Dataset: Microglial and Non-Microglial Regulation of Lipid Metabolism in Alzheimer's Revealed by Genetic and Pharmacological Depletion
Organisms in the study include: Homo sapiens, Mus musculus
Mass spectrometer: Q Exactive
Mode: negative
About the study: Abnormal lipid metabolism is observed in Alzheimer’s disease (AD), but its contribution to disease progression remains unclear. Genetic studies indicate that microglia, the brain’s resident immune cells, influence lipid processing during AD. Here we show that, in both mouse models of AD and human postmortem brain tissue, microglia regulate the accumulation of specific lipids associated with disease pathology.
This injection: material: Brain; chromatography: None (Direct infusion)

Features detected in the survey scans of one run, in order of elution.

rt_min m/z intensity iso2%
0.05 603.473 6.1e4 -
0.05 889.667 4.8e4 -
0.06 778.952 5.4e4 -
0.06 857.536 4.8e4 -
0.07 813.537 6.2e4 -
0.07 680.506 5.9e4 -
0.07 877.621 4.2e4 -
0.07 633.500 4.1e4 -
0.07 895.576 4.1e4 -
0.07 785.041 3.8e4 -
0.08 571.494 5.4e4 -
0.08 834.574 3.9e4 -
0.09 604.512 2.8e4 -
0.10 880.609 4.3e4 -
0.10 698.019 4.3e4 -
0.10 734.530 5.8e4 -
0.10 630.536 5.3e4 -
0.10 776.398 4.6e4 -
0.10 809.587 3.8e4 -
0.11 714.963 6.3e4 -
0.11 850.604 6.0e4 -
0.11 641.112 5.5e4 -
0.11 771.026 5.4e4 -
0.11 855.519 4.4e4 -
0.11 898.483 4.0e4 -
0.11 645.045 4.0e4 -
0.11 833.518 3.8e4 -
0.11 837.471 3.8e4 -
0.12 728.979 6.9e4 -
0.12 755.574 4.9e4 -
0.13 654.968 4.7e4 -
0.13 769.566 4.5e4 -
0.13 556.314 3.3e4 -
0.14 814.510 4.5e4 -
0.14 656.965 3.7e4 -
0.15 838.631 7.3e4 -
0.15 871.558 5.2e4 -
0.15 801.480 4.3e4 -
0.16 627.096 7.5e4 -
0.16 689.088 6.7e4 -
0.16 630.491 6.4e4 -
0.16 632.507 5.5e4 -
0.16 810.978 4.9e4 -
0.16 793.554 4.8e4 -
0.16 784.945 4.3e4 -
0.16 775.931 4.1e4 -
0.17 638.948 7.0e4 -
0.17 587.047 4.8e4 -
0.17 921.924 4.6e4 -
0.18 718.530 4.5e4 -
0.19 752.919 5.9e4 -
0.19 830.481 4.4e4 -
0.20 780.950 7.1e4 -
0.20 793.530 7.0e4 -
0.20 765.536 5.0e4 -
0.20 876.581 4.8e4 -
0.20 864.501 4.1e4 -
0.20 664.058 3.8e4 -
0.20 565.104 3.8e4 -
0.20 751.425 3.6e4 -
0.21 631.090 5.8e4 -
0.21 832.498 4.5e4 -
0.21 712.034 4.5e4 -
0.21 895.576 3.7e4 -
0.22 819.002 3.5e4 -
0.24 621.007 7.9e4 -
0.24 742.936 7.1e4 -
0.24 763.001 6.3e4 -
0.24 705.101 6.1e4 -
0.24 586.957 5.6e4 -
0.24 667.048 5.0e4 -
0.24 524.295 4.5e4 -
0.24 631.484 4.5e4 -
0.24 752.941 4.3e4 -
0.24 737.532 4.1e4 -
0.24 835.015 4.0e4 -
0.24 807.674 4.0e4 -
0.24 627.528 3.3e4 -
0.25 620.942 7.4e4 -
0.25 643.109 7.2e4 -
0.25 789.035 6.7e4 -
0.25 766.934 6.6e4 -
0.25 787.038 6.1e4 -
0.25 629.543 6.1e4 -
0.25 639.017 5.6e4 -
0.25 603.059 5.5e4 -
0.25 852.838 5.4e4 -
0.25 709.454 5.4e4 -
0.25 623.004 5.0e4 -
0.25 844.601 4.9e4 -
0.25 786.846 4.7e4 -
0.25 809.587 3.9e4 -
0.25 833.518 3.8e4 -
0.25 955.926 3.8e4 -
0.25 652.948 3.6e4 -
0.25 762.008 3.4e4 -
0.26 748.985 7.9e4 -
0.26 734.970 7.6e4 -
0.26 715.025 6.9e4 -
0.26 757.010 6.8e4 -
0.26 820.999 6.5e4 -
0.26 720.954 6.0e4 -
0.26 585.050 5.8e4 -
0.26 737.065 5.8e4 -
0.26 791.032 5.2e4 -
0.26 796.962 5.1e4 -
0.26 567.101 5.0e4 -
0.26 703.104 4.8e4 -
0.26 672.978 4.7e4 -
0.26 852.933 4.1e4 -
0.26 654.968 3.9e4 -
0.26 859.519 3.6e4 -
0.27 686.994 7.3e4 -
0.27 822.996 5.6e4 -
0.27 764.937 5.3e4 -
0.27 655.128 4.2e4 -
0.27 707.098 4.0e4 -
0.27 848.589 3.9e4 -
0.27 657.125 3.8e4 -
0.27 842.586 3.8e4 -
0.28 794.965 7.0e4 -
0.28 702.945 6.9e4 -
0.28 693.082 6.5e4 -
0.28 755.075 5.7e4 -
0.28 768.932 5.0e4 -
0.28 803.051 5.0e4 -
0.28 793.555 4.6e4 -
0.28 645.106 4.2e4 -
0.28 871.557 4.2e4 -
0.29 741.059 7.7e4 -
0.29 742.995 7.4e4 -
0.29 701.009 7.0e4 -
0.29 792.968 6.8e4 -
0.29 666.988 6.4e4 -
0.29 753.077 6.3e4 -
0.29 909.544 5.5e4 -
0.29 782.947 5.3e4 -
0.29 738.942 5.0e4 -
0.29 874.484 4.5e4 -
0.29 792.564 4.5e4 -
0.29 819.546 4.3e4 -
0.29 565.104 4.1e4 -
0.30 653.033 5.2e4 -
0.30 670.939 4.1e4 -
0.35 586.325 1.7e2 -
0.38 586.295 1.8e2 -
0.41 585.719 2.8e2 -
0.42 585.755 2.9e2 -
0.42 585.765 2.8e2 -
0.42 586.281 2.8e2 -
0.44 663.135 3.3e2 -
0.45 586.229 3.2e2 -
0.45 586.241 2.6e2 -
0.46 585.776 2.6e2 -
0.47 586.291 1.8e2 -
0.49 586.269 2.6e2 -
0.50 663.113 3.4e2 -
0.50 586.260 3.0e2 -
0.51 585.240 2.6e2 -
0.51 585.251 2.1e2 -
0.53 586.250 3.0e2 -
0.55 585.191 3.0e2 -
0.55 585.796 1.7e2 -
0.56 585.713 2.5e2 -
0.56 585.271 1.8e2 -
0.58 585.723 3.4e2 -
0.58 586.218 2.0e2 -
0.59 585.735 2.5e2 -
0.64 955.926 6.0e4 -
0.64 627.557 4.8e4 -
0.65 817.611 6.0e4 -
0.65 852.838 4.7e4 -
0.66 790.592 5.4e4 -
0.66 818.483 5.1e4 -
0.66 894.572 4.9e4 -
0.66 888.555 4.6e4 -
0.66 843.626 3.9e4 -
0.68 888.933 4.2e4 -
0.69 892.577 6.2e4 -
0.69 588.953 5.1e4 -
0.69 876.665 4.3e4 -
0.69 884.988 4.0e4 -
0.70 814.911 3.8e4 -
0.71 920.608 5.1e4 -
0.71 780.469 4.8e4 -
0.71 746.428 4.4e4 -
0.71 850.489 3.6e4 -
0.71 717.022 3.5e4 -
0.71 836.468 5.5e4 -
0.71 813.538 3.9e4 -
0.73 776.545 5.9e4 -
0.73 710.037 5.9e4 -
0.73 767.395 5.5e4 -
0.73 839.009 5.5e4 -
0.73 734.530 5.2e4 -
0.73 830.923 5.0e4 -
0.73 551.089 5.0e4 -
0.73 852.934 4.7e4 -
0.73 722.952 3.9e4 -
0.74 855.500 7.7e4 -
